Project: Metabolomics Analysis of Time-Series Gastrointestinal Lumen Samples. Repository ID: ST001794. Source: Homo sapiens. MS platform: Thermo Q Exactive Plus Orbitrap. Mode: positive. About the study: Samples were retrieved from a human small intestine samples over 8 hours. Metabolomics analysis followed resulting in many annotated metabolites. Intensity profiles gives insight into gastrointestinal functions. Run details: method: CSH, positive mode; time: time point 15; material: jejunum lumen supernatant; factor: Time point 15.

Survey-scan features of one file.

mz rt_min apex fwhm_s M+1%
703.581 10.06 3.3e5 5 42
236.169 10.06 1.8e5 5 -
689.614 10.06 1.4e5 5 -
725.565 10.07 1.2e5 2 -
142.004 10.08 4.1e5 29 -
354.896 10.08 1.7e5 14 -
710.595 10.08 1.7e5 7 -
729.598 10.09 3.4e5 10 69
736.699 10.09 1.8e5 6 -
159.027 10.09 1.6e5 21 -
490.872 10.10 1.5e5 14 -
359.328 10.10 1.2e5 2 -
409.385 10.10 3.1e5 8 -
214.033 10.11 7.9e5 11 -
214.114 10.11 2.3e5 13 -
727.581 10.12 1.2e5 4 -
711.607 10.13 2.9e5 6 -
534.454 10.13 1.4e5 3 -
669.561 10.14 4.1e5 4 36
1276.358 10.14 3.6e5 4 126
709.592 10.14 3.1e5 9 -
712.611 10.14 2.2e5 4 -
334.237 10.14 2.2e5 4 -
685.535 10.14 1.8e5 3 -
180.160 10.14 1.4e5 3 -
546.833 10.14 1.3e5 7 -
399.396 10.14 1.2e5 3 -
854.830 10.14 1.2e5 6 -
1305.370 10.14 1.2e5 3 -
802.813 10.14 1.2e5 3 -
198.197 10.15 1.3e5 2 -
214.150 10.15 5.5e5 3 -
744.854 10.15 1.6e5 8 -
252.047 10.16 2.0e5 7 -
214.065 10.16 1.8e5 12 -
214.121 10.16 1.6e5 2 -
237.077 10.17 1.4e5 9 -
214.037 10.19 4.2e5 3 -
430.245 10.20 3.7e5 11 -
197.168 10.20 1.2e5 35 -
352.247 10.22 1.5e5 7 -
718.855 10.22 1.4e5 2 -
258.151 10.22 2.0e5 28 -
196.162 10.22 1.5e5 8 -
217.106 10.23 2.5e5 53 -
478.846 10.23 1.6e5 7 -
304.262 10.23 1.5e5 4 -
178.135 10.23 1.5e5 11 -
124.087 10.23 1.2e5 4 -
196.119 10.25 1.2e5 7 -
130.162 10.25 2.4e5 8 -
214.117 10.25 1.8e5 10 -
336.252 10.28 3.0e5 60 -
695.576 10.28 2.6e5 5 62
158.020 10.28 1.4e5 9 -
711.550 10.28 1.2e5 4 -
214.035 10.29 6.9e5 4 -
214.144 10.29 3.3e5 2 -
466.887 10.29 1.7e5 29 -
125.108 10.30 5.6e5 22 -
140.998 10.31 1.2e5 4 -
724.611 10.31 1.8e5 6 -
196.181 10.32 1.5e5 3 -
682.809 10.32 1.2e5 2 -
415.274 10.34 3.8e5 59 -
723.608 10.34 3.0e5 5 -
187.062 10.36 3.7e5 293 -
214.033 10.37 7.5e5 6 -
291.244 10.37 1.4e5 7 -
135.102 10.38 6.0e5 62 -
196.162 10.38 1.2e5 7 -
804.550 10.39 1.8e5 10 -
702.866 10.40 1.6e5 5 -
666.839 10.40 1.4e5 4 -
782.741 10.40 1.3e5 2 -
712.663 10.40 1.2e5 3 -
237.077 10.40 1.7e5 8 -
158.020 10.40 1.4e5 9 -
214.110 10.42 3.7e5 41 -
214.068 10.42 2.5e5 10 -
198.179 10.42 2.2e5 2 -
196.181 10.42 1.5e5 8 -
747.608 10.42 1.3e5 4 -
1351.376 10.44 2.4e5 4 104
1350.373 10.44 1.3e5 4 -
214.031 10.46 6.1e5 3 -
142.004 10.46 3.9e5 4 -
159.027 10.46 1.7e5 11 -
1401.228 10.47 1.8e5 4 57
227.207 10.47 1.7e5 5 -
1102.890 10.47 1.6e5 5 -
213.231 10.48 1.7e5 2 -
687.607 10.48 1.3e5 4 37
548.469 10.48 1.2e5 4 -
727.582 10.49 4.2e5 5 47
436.329 10.49 2.6e5 169 -
138.128 10.49 1.6e5 21 -
159.027 10.49 1.4e5 3 -
214.151 10.49 3.5e5 4 -
1400.226 10.49 2.2e5 3 -
1101.886 10.49 2.1e5 5 -
409.384 10.50 5.7e5 9 -
706.653 10.50 4.9e5 5 33
713.615 10.50 3.7e5 7 -
697.592 10.50 3.4e5 6 52
196.160 10.50 1.8e5 24 -
734.683 10.50 1.7e5 3 27
178.123 10.50 1.2e5 6 -
214.113 10.52 2.0e5 12 -
410.388 10.52 1.9e5 7 -
138.092 10.52 1.2e5 2 -
1360.193 10.53 2.0e5 3 110
278.894 10.53 1.2e5 9 -
196.181 10.54 1.7e5 9 -
694.651 10.54 1.4e5 2 -
666.621 10.55 4.6e5 5 49
369.353 10.55 4.0e5 6 37
142.004 10.55 3.6e5 3 -
687.550 10.55 3.0e5 6 62
210.059 10.55 1.7e5 8 -
1320.162 10.55 1.4e5 3 104
158.036 10.56 1.5e5 3 -
159.027 10.58 1.5e5 9 -
142.004 10.59 4.3e5 5 -
588.821 10.59 1.3e5 3 -
158.020 10.59 1.3e5 2 -
856.777 10.59 1.5e5 2 64
778.643 10.60 3.1e5 5 35
800.716 10.60 2.3e5 5 65
422.328 10.60 1.9e5 6 -
156.139 10.61 1.3e5 2 -
385.348 10.62 1.3e5 4 -
773.688 10.62 2.5e5 5 -
777.640 10.63 6.2e5 5 -
692.837 10.63 2.3e5 28 -
842.763 10.63 2.0e5 4 -
534.874 10.63 1.9e5 11 -
900.805 10.63 1.6e5 4 -
781.686 10.64 3.1e5 4 60
905.760 10.64 2.5e5 4 65
723.608 10.64 2.4e5 4 -
793.613 10.64 1.7e5 2 -
142.004 10.66 3.7e5 3 -
200.193 10.66 2.0e5 41 -
214.030 10.67 6.0e5 3 -
712.611 10.67 4.1e5 6 -
297.291 10.67 2.5e5 109 -
715.638 10.67 2.4e5 8 54
214.064 10.67 1.5e5 5 -
724.611 10.67 1.2e5 4 -
284.911 10.68 1.5e5 9 -
142.004 10.69 3.3e5 2 -
546.833 10.69 1.5e5 12 -
1424.393 10.69 1.2e5 4 -
842.763 10.70 2.1e5 4 -
213.233 10.70 1.5e5 2 -
125.108 10.71 6.1e5 20 -
369.353 10.73 2.9e5 4 38
423.400 10.73 2.6e5 4 -
800.716 10.73 2.5e5 4 -
741.597 10.73 2.1e5 5 71
685.592 10.73 2.0e5 2 30
1426.395 10.73 1.9e5 4 65
196.159 10.73 1.6e5 11 -
720.667 10.73 1.5e5 4 35
424.403 10.73 1.5e5 2 -
856.778 10.73 1.4e5 3 75
1425.393 10.73 1.3e5 3 -
772.685 10.73 5.7e5 4 -
142.004 10.73 4.6e5 9 -
843.766 10.73 1.3e5 2 -
125.108 10.76 6.2e5 4 -
429.374 10.76 2.4e5 5 -
159.027 10.76 1.5e5 7 -
198.178 10.76 3.1e5 82 -
214.146 10.78 7.3e5 4 -
214.037 10.78 3.9e5 2 -
258.151 10.78 1.7e5 10 -
469.331 10.78 1.4e5 5 -
412.855 10.78 1.3e5 7 -
252.047 10.78 1.3e5 9 -
1054.868 10.78 1.2e5 2 -
803.546 10.79 1.7e5 8 63
354.896 10.79 1.7e5 5 -
214.034 10.80 8.2e5 16 -
214.113 10.81 2.2e5 7 -
1027.849 10.82 2.7e5 5 83
159.027 10.82 1.4e5 5 -
158.035 10.82 1.4e5 22 -
1053.863 10.82 1.4e5 4 -
321.261 10.82 1.3e5 3 -
1022.893 10.82 1.2e5 3 -
237.077 10.83 1.8e5 7 -
173.079 10.85 1.6e5 5 -
158.020 10.85 1.3e5 5 -
214.149 10.85 7.7e5 8 9
140.998 10.85 1.3e5 16 -
760.825 10.85 1.3e5 11 -
829.729 10.87 3.7e5 3 56
825.776 10.87 1.9e5 4 25
894.853 10.87 1.4e5 3 86
214.030 10.88 5.6e5 3 -
198.197 10.88 1.4e5 5 -
715.581 10.88 2.3e5 3 48
278.894 10.88 1.4e5 10 -
214.954 10.88 1.3e5 4 -
824.774 10.89 2.7e5 4 -
1390.239 10.89 1.9e5 3 111
198.958 10.90 1.4e5 4 -
723.687 10.91 1.4e5 6 -
196.159 10.91 1.4e5 3 -
1353.227 10.92 2.0e5 4 30
736.699 10.93 3.2e5 5 -
1378.242 10.93 2.9e5 5 109
722.684 10.93 2.9e5 6 -
997.802 10.94 1.5e5 3 -
1374.287 10.94 1.3e5 3 -
1405.259 10.94 1.3e5 4 -
217.196 10.96 6.8e5 5 -
191.180 10.96 5.5e5 3 -
1364.226 10.96 5.4e5 7 82
992.847 10.96 3.7e5 8 82
1500.413 10.96 2.7e5 2 50
1352.222 10.96 2.6e5 6 -
687.607 10.96 2.2e5 5 -
350.255 10.96 2.2e5 10 -
665.625 10.96 2.1e5 3 -
205.196 10.96 2.0e5 4 -
691.641 10.96 1.8e5 5 64
1498.413 10.96 1.5e5 2 89
1345.254 10.96 1.4e5 3 -
1373.282 10.96 1.4e5 3 -
164.137 10.96 1.4e5 3 -
737.702 10.96 1.4e5 4 -
1347.264 10.96 1.3e5 3 43
908.779 10.96 1.2e5 6 -
139.124 10.97 8.1e5 23 -
876.805 10.97 3.2e5 4 66
236.169 10.97 2.3e5 11 -
366.374 10.97 1.8e5 2 -
214.064 10.97 1.4e5 5 -
902.821 10.98 5.6e5 5 78
1338.211 10.98 5.3e5 4 94
1333.255 10.98 4.8e5 4 96
1359.271 10.98 4.3e5 4 85
167.155 10.98 2.0e5 11 -
682.652 10.98 1.7e5 4 -
203.180 10.98 1.6e5 5 -
175.149 10.98 1.6e5 3 -
243.212 10.98 1.5e5 5 -
167.035 10.98 1.4e5 7 -
142.160 10.98 1.2e5 2 -
850.789 10.98 1.2e5 3 -
670.644 10.98 8.1e5 5 17
214.106 10.98 5.9e5 67 -
738.715 10.98 3.9e5 5 46
429.374 10.98 2.4e5 6 -
209.202 10.98 2.2e5 6 -
1350.210 10.98 1.9e5 4 -
214.116 10.98 1.8e5 4 -
448.352 10.98 1.8e5 3 -
161.133 10.98 1.8e5 3 -
147.117 10.98 1.7e5 4 -
642.621 10.98 1.7e5 5 -
548.469 10.98 1.5e5 6 -
170.028 10.98 1.3e5 2 -
280.164 10.98 1.2e5 7 -
228.197 10.98 1.2e5 8 -
213.228 11.00 1.6e5 2 -
752.731 11.00 2.3e5 5 77
1020.959 11.00 2.3e5 3 -
907.776 11.00 2.2e5 6 -
1351.213 11.00 2.0e5 5 -
214.068 11.00 1.8e5 4 -
1019.955 11.00 1.8e5 4 -
698.675 11.00 1.6e5 5 -
142.997 11.01 3.2e5 230 -
391.256 11.01 1.3e5 5 -
724.698 11.01 1.3e5 5 -
1293.222 11.02 2.2e5 5 97
339.346 11.02 1.6e5 6 -
214.071 11.03 4.0e5 27 -
1298.179 11.03 3.5e5 4 122
842.779 11.03 1.6e5 3 74
401.375 11.03 1.4e5 3 -
458.422 11.03 1.3e5 4 -
183.194 11.03 1.3e5 3 -
481.400 11.03 1.3e5 2 -
998.806 11.03 1.2e5 4 -
214.036 11.04 6.3e5 3 -
689.566 11.04 3.6e5 3 40
666.839 11.04 1.4e5 2 -
372.048 11.04 1.2e5 5 -
216.924 11.04 7.2e5 281 -
196.160 11.04 1.7e5 5 -
213.228 11.06 1.9e5 4 -
214.958 11.06 1.7e5 5 -
214.068 11.07 1.8e5 4 -
424.898 11.07 1.8e5 20 -
252.047 11.07 1.3e5 2 -
462.875 11.07 1.3e5 3 -
803.546 11.08 1.6e5 4 34
173.079 11.08 1.2e5 3 -
566.891 11.09 1.7e5 9 -
466.887 11.09 1.6e5 7 -
304.262 11.09 1.6e5 2 -
430.245 11.09 1.5e5 4 -
172.134 11.09 1.2e5 8 -
334.237 11.09 1.2e5 5 -
399.396 11.09 1.8e5 3 -
159.027 11.09 1.5e5 14 -
214.064 11.11 1.7e5 5 -
713.623 11.12 6.6e5 6 47
939.915 11.12 4.6e5 4 64
953.931 11.12 3.8e5 4 67
556.862 11.12 2.8e5 23 -
1378.240 11.12 2.7e5 5 100
897.868 11.12 2.5e5 2 63
708.667 11.12 2.3e5 4 -
1404.255 11.12 1.6e5 4 116
1418.271 11.12 1.6e5 4 116
198.197 11.12 1.4e5 4 -
352.247 11.12 1.3e5 3 -
135.102 11.13 5.4e5 11 -
159.027 11.13 1.3e5 2 -
180.103 11.14 1.4e5 2 -
701.622 11.14 1.3e5 4 -
214.146 11.15 8.1e5 4 -
395.369 11.15 2.3e5 3 -
252.233 11.15 1.3e5 6 -
214.150 11.16 6.4e5 8 -
1392.254 11.16 2.2e5 5 81
722.683 11.16 2.1e5 5 58
422.328 11.16 1.7e5 18 -
682.652 11.17 3.4e5 5 52
410.858 11.17 1.9e5 9 -
854.830 11.17 1.2e5 4 -
727.639 11.18 5.7e5 5 55
687.608 11.18 5.5e5 5 53
424.403 11.18 3.9e5 5 -
598.851 11.18 3.6e5 47 -
214.068 11.18 1.8e5 4 -
214.116 11.18 1.4e5 7 -
776.816 11.18 1.3e5 3 -
1366.236 11.18 1.2e5 5 100
608.879 11.18 5.9e5 159 -
352.899 11.18 4.9e5 251 -
699.607 11.18 1.8e5 5 58
1352.221 11.18 1.4e5 2 84
703.582 11.18 1.3e5 2 -
167.035 11.18 1.2e5 3 -
159.027 11.19 1.3e5 7 -
341.318 11.20 1.5e5 5 -
469.331 11.21 1.7e5 5 -
786.843 11.21 1.7e5 7 -
302.142 11.21 1.2e5 5 -
214.036 11.21 6.1e5 10 -
194.118 11.21 2.1e5 22 -
466.887 11.21 1.5e5 3 -
256.047 11.21 1.3e5 3 -
478.846 11.22 1.8e5 14 -
258.151 11.22 1.6e5 8 -
310.239 11.22 1.4e5 2 -
173.079 11.22 1.3e5 4 -
429.242 11.23 6.1e5 9 34
849.749 11.23 3.2e5 4 61
449.339 11.23 2.9e5 9 -
336.252 11.23 2.7e5 9 -
844.796 11.23 2.3e5 5 54
217.106 11.23 1.9e5 6 -
675.607 11.23 1.7e5 5 35
334.237 11.23 1.7e5 8 -
545.510 11.23 1.4e5 2 -
321.261 11.23 1.4e5 3 -
252.047 11.24 1.3e5 5 -
803.546 11.24 1.9e5 4 53
214.148 11.25 8.1e5 7 -
214.030 11.25 4.6e5 6 -
196.180 11.25 1.7e5 3 -
237.077 11.25 1.5e5 8 -
304.262 11.25 1.4e5 7 -
936.898 11.25 1.3e5 3 -
215.106 11.26 1.4e5 11 -
857.760 11.27 3.3e5 4 -
180.160 11.27 1.6e5 3 -
304.177 11.27 1.2e5 3 -
838.840 11.27 1.2e5 2 -
852.805 11.28 5.3e5 4 38
135.102 11.28 4.5e5 2 -
369.352 11.28 1.6e5 2 -
922.882 11.28 1.4e5 5 -
880.836 11.28 1.4e5 4 -
734.826 11.28 1.2e5 3 -
682.808 11.28 1.2e5 6 -
158.035 11.29 1.6e5 21 -
624.850 11.29 1.5e5 6 -
227.956 11.30 1.5e5 3 -
488.874 11.30 4.6e5 171 -
257.169 11.30 1.2e5 17 -
726.707 11.31 2.2e5 4 -
